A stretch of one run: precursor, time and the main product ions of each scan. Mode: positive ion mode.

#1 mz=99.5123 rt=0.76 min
strong (>30%): 87.005 96.010
medium (5-30%): 77.998 79.018 86.870 88.024 88.045 91.918 97.010 97.029 98.006
weak (<5%): 74.937 89.001

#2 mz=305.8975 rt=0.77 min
strong (>30%): 226.894 246.865 282.884
medium (5-30%): 133.928 161.891 164.995 172.867 200.881 202.876 206.885 208.881 210.890 212.234 227.888 236.882 238.086 246.899 253.891 260.055 261.063 264.867 280.887 280.913 281.891 283.867 284.872 287.876 304.284

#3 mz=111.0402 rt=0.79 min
strong (>30%): 79.013 87.005 96.010 97.030 99.011
medium (5-30%): 99.054

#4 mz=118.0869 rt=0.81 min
strong (>30%): 118.085
medium (5-30%): 84.956

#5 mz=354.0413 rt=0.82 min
strong (>30%): 123.988 140.017 142.000 161.020 165.007 182.950 195.022 196.048 199.057 228.113 236.142 249.038 267.040 272.944 292.975 293.022 294.024 307.033 311.042 337.010 337.224 337.348
medium (5-30%): 354.046

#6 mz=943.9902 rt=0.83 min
strong (>30%): 943.989
medium (5-30%): 272.902 306.841 315.079 390.976 504.345 511.356 511.833 579.028 651.908 678.879 698.053 701.261 734.980 742.924 757.878 797.805 802.939 818.243 820.970 852.910 857.328

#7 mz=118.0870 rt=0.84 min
strong (>30%): 118.088
medium (5-30%): 102.060

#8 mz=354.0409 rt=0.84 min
strong (>30%): 80.946 182.045 195.022 207.019 221.003 222.023 239.010 267.055 268.066 291.035 293.012 311.034 312.045 337.008
medium (5-30%): 190.016 249.031 306.173 314.857

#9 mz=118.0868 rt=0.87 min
strong (>30%): 118.087
medium (5-30%): 100.041

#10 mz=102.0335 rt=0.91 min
strong (>30%): 88.022

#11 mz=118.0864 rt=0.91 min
strong (>30%): 118.086
medium (5-30%): 102.054

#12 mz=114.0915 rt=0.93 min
strong (>30%): 114.092
medium (5-30%): 114.023

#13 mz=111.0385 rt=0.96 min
strong (>30%): 88.034 96.011 99.020 105.021

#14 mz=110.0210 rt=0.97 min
strong (>30%): 88.006 97.028 110.017
medium (5-30%): 87.004

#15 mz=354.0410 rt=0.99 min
strong (>30%): 87.042 98.951 121.995 123.988 139.084 141.995 143.020 153.999 156.012 174.163 179.029 197.034 225.031 225.064 233.182 267.048 294.996 301.160 307.116 311.037 312.039 337.011 340.953
medium (5-30%): 127.977 215.085 251.061 340.055

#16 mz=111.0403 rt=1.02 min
strong (>30%): 87.003 88.022 91.028 92.051 96.011 99.012 100.029

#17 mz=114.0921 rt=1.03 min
strong (>30%): 114.089
medium (5-30%): 114.063

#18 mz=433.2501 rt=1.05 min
strong (>30%): 228.121
medium (5-30%): 97.069 120.862 140.987 165.051 210.111 227.057 228.155 231.026 236.108 293.148 300.843 314.141 328.187 370.978 392.100 395.987 431.263
weak (<5%): 225.052 230.280

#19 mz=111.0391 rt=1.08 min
strong (>30%): 79.017 81.519 88.023 98.513 99.013
medium (5-30%): 81.589

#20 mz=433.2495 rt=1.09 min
strong (>30%): 228.120
medium (5-30%): 127.151 162.874 171.047 196.000 227.087 228.088 229.123 230.168 231.086 245.854 248.147 267.097 270.957 287.131 299.159 304.228 332.981 354.925 362.024 370.198 396.822
weak (<5%): 228.242

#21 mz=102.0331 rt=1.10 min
strong (>30%): 79.015 88.024 97.028
medium (5-30%): 100.029

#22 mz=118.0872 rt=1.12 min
strong (>30%): 118.087
medium (5-30%): 118.053

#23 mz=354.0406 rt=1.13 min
strong (>30%): 116.963 163.001 164.018 165.038 194.010 195.022 197.070 200.988 213.028 215.085 222.180 222.934 223.008 225.043 297.048 306.886 309.220 312.044 335.233 352.152 352.181
medium (5-30%): 151.978 230.223 293.033 311.030

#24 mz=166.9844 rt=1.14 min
strong (>30%): 89.057 105.035 139.988 143.999 151.093 151.114
medium (5-30%): 105.979 113.000 148.972

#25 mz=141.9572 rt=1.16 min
strong (>30%): 89.004 97.065 101.072

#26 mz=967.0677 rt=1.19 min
strong (>30%): 228.083 257.943 262.101 290.998 340.917 383.095 463.705 504.912 555.998 655.038 660.979 677.980 792.759 894.420 918.914 922.012 922.195 923.018
medium (5-30%): 283.789 320.918 370.833 422.110 565.961 766.940 922.086 934.952

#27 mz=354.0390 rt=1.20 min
strong (>30%): 98.905 153.997 163.032 175.119 177.008 179.040 185.034 213.087 250.043 253.006 267.040 293.026 295.054 310.036 311.048 312.044 313.997 337.026 337.212 354.038
medium (5-30%): 195.027 199.029 266.048 317.062 347.185

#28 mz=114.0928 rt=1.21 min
strong (>30%): 114.093
medium (5-30%): 95.559

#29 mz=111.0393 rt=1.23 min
strong (>30%): 88.025 97.028 99.010 107.996

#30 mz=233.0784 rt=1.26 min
strong (>30%): 95.051 97.101 183.916 196.811 233.081
medium (5-30%): 139.075 197.177

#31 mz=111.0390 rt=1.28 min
strong (>30%): 87.004 88.021 99.016
medium (5-30%): 99.133

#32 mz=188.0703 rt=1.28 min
strong (>30%): 113.962 145.072 146.061 147.059 188.073
medium (5-30%): 128.958

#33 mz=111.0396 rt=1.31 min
strong (>30%): 87.005 89.023 97.026
medium (5-30%): 96.011 99.012 111.041

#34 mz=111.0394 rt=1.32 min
strong (>30%): 87.005 88.024 96.013 99.016

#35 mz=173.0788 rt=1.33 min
strong (>30%): 162.981 173.075
medium (5-30%): 157.086

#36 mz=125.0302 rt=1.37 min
strong (>30%): 84.042 89.963 107.068 125.031

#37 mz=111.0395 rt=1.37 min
strong (>30%): 74.977 83.048 88.023 96.011 97.011 97.030 99.014 111.039

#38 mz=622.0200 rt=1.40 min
strong (>30%): 283.143 311.932 329.954 331.962 344.974 353.025 358.063 387.230 389.055 400.852 427.991 466.071 476.954 479.841 531.849 543.826
medium (5-30%): 305.985 550.924

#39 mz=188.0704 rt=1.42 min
strong (>30%): 110.884 146.062 147.988 188.067
medium (5-30%): 99.081 139.072 144.001 144.078 153.125 169.108

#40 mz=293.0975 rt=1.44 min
strong (>30%): 102.060 110.065 114.055 132.065 160.058 181.128 247.080 254.044 275.921 277.118
medium (5-30%): 107.066 234.940

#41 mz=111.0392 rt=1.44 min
strong (>30%): 79.020 97.026 99.013 100.033 108.018 109.037
medium (5-30%): 90.878

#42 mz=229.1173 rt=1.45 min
strong (>30%): 118.088 123.080 141.959 149.059 150.063 156.039 183.108 185.001 195.147 211.112
medium (5-30%): 163.959 213.087 213.176

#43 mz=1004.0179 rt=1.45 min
strong (>30%): 223.094 343.933 534.842 614.853 736.894 943.979 945.006
medium (5-30%): 545.785 582.021 662.871 684.947 912.987 922.865 1001.954
weak (<5%): 680.983

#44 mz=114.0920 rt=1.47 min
strong (>30%): 114.089
medium (5-30%): 107.080

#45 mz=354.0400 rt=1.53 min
strong (>30%): 91.059 123.990 181.016 184.013 197.079 198.018 199.071 204.035 205.039 210.036 249.043 276.880 285.285 293.922 299.280 309.228 311.042 331.198 335.153 347.289
medium (5-30%): 113.136 288.876

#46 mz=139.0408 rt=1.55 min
strong (>30%): 84.960 98.955 102.972 120.974 121.031

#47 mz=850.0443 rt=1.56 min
strong (>30%): 236.968 451.953 583.975 604.961 716.919 807.746 808.004 809.000
medium (5-30%): 391.931 431.945 471.961 509.138 533.924 539.067 543.966 552.007 616.778 635.927 645.296 655.985 656.025 677.011 711.044 711.394 734.102 808.774 809.996 850.046

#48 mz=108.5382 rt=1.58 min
strong (>30%): 98.511
medium (5-30%): 89.506 89.954

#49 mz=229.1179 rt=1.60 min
strong (>30%): 105.033 107.085 116.071 118.088 141.959 149.060 155.119 158.996 159.967 169.090 183.108 198.113 211.017 211.096 213.095 224.986
medium (5-30%): 182.925

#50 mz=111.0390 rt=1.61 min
strong (>30%): 87.003 97.028 105.011
medium (5-30%): 87.076 87.107 100.105

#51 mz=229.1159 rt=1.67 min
strong (>30%): 85.099 86.099 97.966 118.085 123.084 149.058 149.078 160.969 181.053 183.112 184.124 188.967 211.103 212.096 229.116
medium (5-30%): 193.918 197.900 207.102 210.151

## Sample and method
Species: Homo sapiens
Acquired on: maXis
Treatment: common beauty products applied
Material: skin swab, Face
Clinical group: healthy
Method: C18 positive ESI, maXis Q-TOF
Time: week 6.5
Dataset: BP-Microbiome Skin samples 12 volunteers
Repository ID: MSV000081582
